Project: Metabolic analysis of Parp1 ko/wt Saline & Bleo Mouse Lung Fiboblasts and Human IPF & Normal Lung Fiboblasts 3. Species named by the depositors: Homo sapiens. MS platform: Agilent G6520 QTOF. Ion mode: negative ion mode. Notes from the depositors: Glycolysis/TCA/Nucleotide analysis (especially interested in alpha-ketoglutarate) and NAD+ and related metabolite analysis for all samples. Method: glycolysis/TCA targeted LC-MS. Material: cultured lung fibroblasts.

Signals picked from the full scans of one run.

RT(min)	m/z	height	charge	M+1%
29.53	305.018	1.0e3	-	-
29.53	199.170	7.3e2	-	-
29.53	303.230	5.6e2	-	-
29.54	194.909	1.2e3	-	-
29.56	715.970	6.2e2	-	-
29.58	279.232	8.3e2	-	-
29.59	263.054	1.1e3	-	-
29.59	312.173	6.8e2	-	-
29.61	305.251	6.6e2	-	-
29.63	177.037	7.6e2	-	-
29.63	269.242	7.6e2	-	-
29.63	621.320	6.7e2	-	-
29.64	208.069	1.1e3	-	-
29.64	897.016	7.6e2	-	-
29.66	325.021	8.1e2	-	-
29.66	257.239	7.7e2	-	-
29.68	271.159	5.7e2	-	-
29.69	271.154	7.3e2	-	-
29.69	249.973	6.1e2	-	-
29.71	92.928	6.4e2	-	-
29.73	1007.998	1.1e3	-	-
29.76	130.090	5.8e2	-	-
29.76	312.174	5.6e2	-	-
29.78	208.072	1.2e3	-	-
29.78	332.913	6.3e2	-	-
29.79	286.911	1.6e3	-	-
29.79	969.003	6.2e2	-	-
29.81	330.920	8.2e2	-	-
29.81	279.227	5.9e2	-	-
29.81	469.943	5.9e2	-	-
29.81	225.077	5.6e2	-	-
29.83	603.957	7.0e2	-	-
29.83	195.030	6.3e2	-	-
29.84	171.137	1.4e3	-	-
29.84	121.033	1.1e3	-	-
29.86	281.249	1.4e3	-	-
29.86	132.994	5.6e2	-	-
29.88	339.028	7.4e2	-	-
29.88	151.051	6.2e2	-	-
29.89	173.959	6.8e2	-	-
